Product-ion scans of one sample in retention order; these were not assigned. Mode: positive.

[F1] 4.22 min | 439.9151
437.899/100
438.233/86
133.086/10
144.077/6
277.097/5
166.091/4
89.060/4
177.113/4
196.086/4
423.227/3
240.114/3
251.077/3
265.153/2
233.074/2
284.141/2
188.106/2
254.145/2

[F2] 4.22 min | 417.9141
89.061/100
133.086/68
73.029/41
102.068/39
177.115/38
80.055/27
144.079/25
124.082/24
146.096/18
188.105/14
87.045/12
73.065/9
221.140/9
122.063/8
111.072/7
372.367/7
188.923/6
140.815/6
90.066/6
103.037/6
212.128/6

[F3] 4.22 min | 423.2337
89.060/100
133.086/97
80.055/38
124.081/37
102.069/33
177.112/31
144.076/27
73.030/19
146.093/15
221.138/15
349.189/10
166.087/10
240.118/9
331.172/8
122.066/8
420.744/8
196.089/7
168.108/6

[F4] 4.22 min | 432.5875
133.086/100
177.112/69
89.060/66
144.077/52
166.092/38
137.063/32
188.105/30
221.140/26
232.129/25
175.093/23
131.074/20
262.127/18
174.072/18
254.145/18
196.085/15
87.043/13
134.092/13
124.080/13
265.166/11

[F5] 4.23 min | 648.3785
648.373/100
133.089/9
177.116/5
89.062/4
645.364/3
166.094/2
144.079/2
221.145/2
645.884/2
155.103/2
199.130/1
210.119/1
188.106/1
232.136/1
646.379/1
134.093/1
102.071/1
124.083/1
646.867/1
265.169/1
131.072/1
637.890/1
87.047/1

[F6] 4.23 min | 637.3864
133.089/100
166.094/60
144.080/54
188.108/53
177.117/49
89.061/49
210.121/34
221.142/18
232.135/12
254.148/9
87.046/8
134.093/7
265.169/6
131.073/6
155.102/6
175.101/6
276.160/4
633.840/4
117.091/4
551.318/4
283.178/4
67.018/4
634.347/3
222.146/3
122.066/3
331.178/3
349.192/3
637.382/3
419.237/2

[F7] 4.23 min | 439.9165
439.913/100
437.907/75
438.242/59
133.089/39
89.062/37
177.115/25
144.080/20
124.083/17
166.095/12
393.214/9
102.070/9
80.056/7
221.143/7
73.031/6
134.093/6
437.248/6
188.106/6
87.046/6
168.108/4
135.104/4
284.144/4
349.191/4
423.231/3

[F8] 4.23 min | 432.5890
133.089/100
89.062/81
177.116/50
124.083/41
102.071/35
73.031/25
166.095/21
144.080/21
188.108/18
87.046/14
80.057/11
155.102/11
137.064/10
174.075/9
134.090/7
221.141/7
91.024/6
262.131/6
196.086/6
265.169/6
90.064/6
117.092/5
58.042/5

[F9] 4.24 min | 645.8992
133.089/100
644.022/62
177.116/49
89.061/38
155.103/32
166.095/19
124.083/19
188.106/18
210.120/16
199.130/16
221.144/15
144.079/12
168.111/8
87.045/8
146.098/8
178.121/8
131.073/8
102.070/7
309.196/6
243.159/6
637.377/6
232.138/6
175.098/5
219.126/5
254.148/5
637.879/3
265.172/3
161.122/3
90.066/3
111.075/3
222.149/3
134.092/2
287.186/2
594.772/2
117.097/2

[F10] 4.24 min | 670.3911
670.386/100
667.378/3
133.089/3
166.093/3
210.120/3
667.886/2
177.116/2
89.062/2
144.080/2
668.395/2
188.106/1
232.133/1
254.147/1
659.899/1
659.397/1
221.142/1

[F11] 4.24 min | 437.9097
437.907/100
89.062/74
133.089/68
177.116/34
124.084/20
102.070/20
144.080/19
166.093/16
146.097/10
155.105/9
305.165/9
80.057/8
90.066/8
73.031/8
221.142/8
393.220/7
131.073/6
210.125/5
142.094/5
227.111/5
190.120/4
87.047/4

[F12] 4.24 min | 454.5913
452.917/100
133.088/10
89.061/10
166.093/9
144.081/7
177.117/7
437.902/6
277.103/5
210.121/4
438.243/4
221.145/4
232.133/4
240.118/4
188.109/3

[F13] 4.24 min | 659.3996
133.089/100
188.107/69
166.094/67
89.062/66
144.080/65
177.116/61
210.121/41
232.135/26
221.143/23
254.147/23
656.360/14
265.169/10
309.201/10
134.092/8
657.371/7
659.397/6
131.074/6
122.067/6
353.227/5
117.093/5
87.046/5
276.161/5
298.173/4
656.858/4
331.184/4
175.100/4
211.121/4
479.258/4
611.342/4

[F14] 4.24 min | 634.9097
133.088/100
144.082/50
166.093/46
188.107/46
89.063/42
177.116/37
210.118/33
221.141/17
633.352/10
265.169/9
254.148/8
145.081/8
393.216/8
232.133/8
117.092/8
283.189/8
131.075/7
199.131/6
187.091/6
134.093/6
263.154/5
276.162/5
219.128/5
309.195/5
397.253/5
87.047/5
240.152/5
613.354/4

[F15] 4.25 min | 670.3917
670.386/100
133.089/8
177.116/6
667.380/4
89.062/3
188.107/3
144.080/2
166.093/2
667.879/2
668.407/1
232.133/1
210.121/1
155.102/1
221.142/1
254.149/1
124.082/1
265.167/1
131.075/1
659.398/1
175.100/1
102.071/1
199.130/1
134.092/1
73.066/1

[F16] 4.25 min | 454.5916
452.915/100
133.088/58
89.062/37
144.080/28
177.116/27
166.093/20
124.084/14
221.143/11
437.243/9
188.106/9
80.056/8
102.069/8
438.243/7
265.172/5
146.096/5
155.101/5
190.123/4

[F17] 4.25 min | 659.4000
133.089/100
166.094/97
188.107/82
144.081/79
89.062/75
177.116/55
210.121/49
221.143/45
254.149/27
232.134/25
131.074/14
178.120/12
657.378/10
309.199/10
87.047/9
175.103/8
283.183/8
179.103/7
276.156/7
265.169/7
659.391/6
219.125/6
347.170/6
239.151/6
117.093/6
73.067/5
243.156/5
115.078/5
134.092/5
135.098/5

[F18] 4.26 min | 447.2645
133.089/100
89.062/90
177.116/56
102.070/34
144.080/26
124.084/24
166.094/22
73.031/18
80.056/17
188.107/10
87.045/9
155.104/9
221.144/7
178.118/6
134.090/6
174.078/6
131.070/6
287.152/6
90.065/5
283.175/5
196.091/5
117.094/5
211.123/5
437.236/5
175.100/4

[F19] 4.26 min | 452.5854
133.089/100
89.062/86
177.115/46
144.079/41
124.083/23
102.070/21
166.092/20
221.142/16
155.101/14
146.095/12
210.120/8
188.110/7
134.094/7
131.071/7
349.190/7
80.057/7
87.046/6
117.093/5
305.159/5
375.206/5
437.233/5
73.029/5

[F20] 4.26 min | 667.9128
133.088/100
177.116/53
89.062/49
221.143/29
155.103/16
124.083/14
243.155/13
188.108/12
144.080/11
199.128/10
210.120/9
146.097/9
131.074/9
175.102/9
87.046/8
254.150/8
166.093/8
265.171/7
117.090/6
190.124/5
102.068/5
219.127/5
232.134/4
622.036/4
283.183/4
659.390/4
309.195/4
168.111/4
113.063/3
161.121/3
659.896/3
650.395/3
289.173/2
441.279/2
115.078/2
507.294/2

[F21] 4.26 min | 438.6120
133.089/100
89.062/74
102.070/43
177.115/43
144.079/33
124.083/24
155.102/15
221.142/13
73.032/13
190.123/9
393.211/9
166.094/9
80.056/8
188.107/8
353.887/8
240.118/7
90.069/7
435.233/6
117.092/6
259.110/6
423.907/6
349.195/6
175.100/6
296.896/6
362.848/6
199.091/6

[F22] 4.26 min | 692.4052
692.400/100
133.088/4
689.905/3
166.094/3
144.079/3
689.389/3
210.121/3
89.061/2
177.116/2
188.107/2
690.418/2
254.149/1
232.137/1
681.407/1
276.161/1
221.146/1
87.045/1

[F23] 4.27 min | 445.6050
133.089/100
89.062/75
102.070/45
177.116/33
124.083/23
80.056/20
73.031/16
155.102/15
111.075/14
144.079/12
146.097/11
221.143/9
166.094/8
87.046/7
131.075/6
265.171/6
134.091/5
73.066/5
178.119/5
210.122/4
90.065/4
188.103/4
168.110/4
107.072/4
283.180/4
199.132/4
58.045/3
254.152/3
159.103/3
196.090/3
199.100/3

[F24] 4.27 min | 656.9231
133.088/100
144.080/68
166.094/65
188.105/60
177.116/57
89.062/53
221.142/40
210.121/33
254.148/22
232.135/19
655.361/18
175.101/13
122.067/12
265.176/10
298.672/9
155.102/8
243.151/8
309.194/7
209.114/6
134.091/6
157.089/5
161.119/5
342.198/5
437.262/5
117.093/5
252.171/5
569.320/5

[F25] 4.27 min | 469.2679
467.250/100
89.061/23
133.086/22
177.112/15
144.077/11
166.091/9
188.103/6
102.067/6
452.908/5
393.203/3
196.087/3
437.235/3
221.137/3
232.128/3
80.056/3
262.126/3
155.102/3
87.045/3

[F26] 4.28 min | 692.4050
133.087/100
177.114/60
89.060/42
221.139/40
166.091/38
689.893/38
690.408/29
689.380/29
188.103/26
210.116/19
254.144/19
155.099/18
144.078/16
232.132/16
265.165/16
199.125/15
243.152/11
175.099/11
87.045/9
681.898/9
146.095/9
309.190/8
178.118/8
219.125/8
681.399/7
124.082/7
134.089/7
267.178/6
222.144/6
117.089/6
102.070/6
199.096/6

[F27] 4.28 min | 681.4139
133.087/100
166.090/68
177.113/65
188.103/54
89.060/42
144.078/39
232.131/34
210.116/29
254.143/17
276.155/15
221.138/12
178.117/11
265.165/9
283.176/7
117.090/7
175.097/6
134.091/6
87.045/6
331.176/5
463.255/5
222.141/5
131.071/5
298.168/5
107.070/4
657.354/4
659.886/4
397.249/4
133.059/4

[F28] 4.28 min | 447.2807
133.086/100
89.060/86
102.068/45
124.081/44
177.112/38
80.055/28
144.079/20
221.138/18
146.097/15
175.098/13
87.045/12
117.088/11
166.087/8
131.071/8
155.103/8
58.040/8
277.104/7
188.101/7
134.089/6
405.704/6
187.108/5
137.065/5
261.851/5

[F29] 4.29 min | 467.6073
133.087/100
89.060/93
177.113/57
144.078/42
102.069/33
124.080/24
166.091/17
80.054/17
221.139/16
73.030/15
437.234/13
87.045/11
188.102/11
146.095/10
464.765/10
134.090/9
393.204/8
190.119/7
155.099/6
90.064/6

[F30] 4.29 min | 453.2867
133.086/100
89.060/81
177.112/71
144.077/36
102.069/23
221.137/17
437.237/16
134.088/15
166.089/15
124.082/15
146.096/14
73.030/12
393.203/12
187.108/10
117.092/10
175.097/7
199.091/7
210.116/6
349.179/6
158.096/5
394.207/5
91.081/5
168.115/5
217.106/5
261.128/5

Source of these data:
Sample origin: Homo sapiens
Acquired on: maXis
Preparation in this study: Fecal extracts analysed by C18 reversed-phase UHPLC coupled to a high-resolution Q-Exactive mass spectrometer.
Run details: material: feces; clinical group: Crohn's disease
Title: IBD Severity Part 2 Human Samples
Tags: Human, IBD, Fecal, Serum
MassIVE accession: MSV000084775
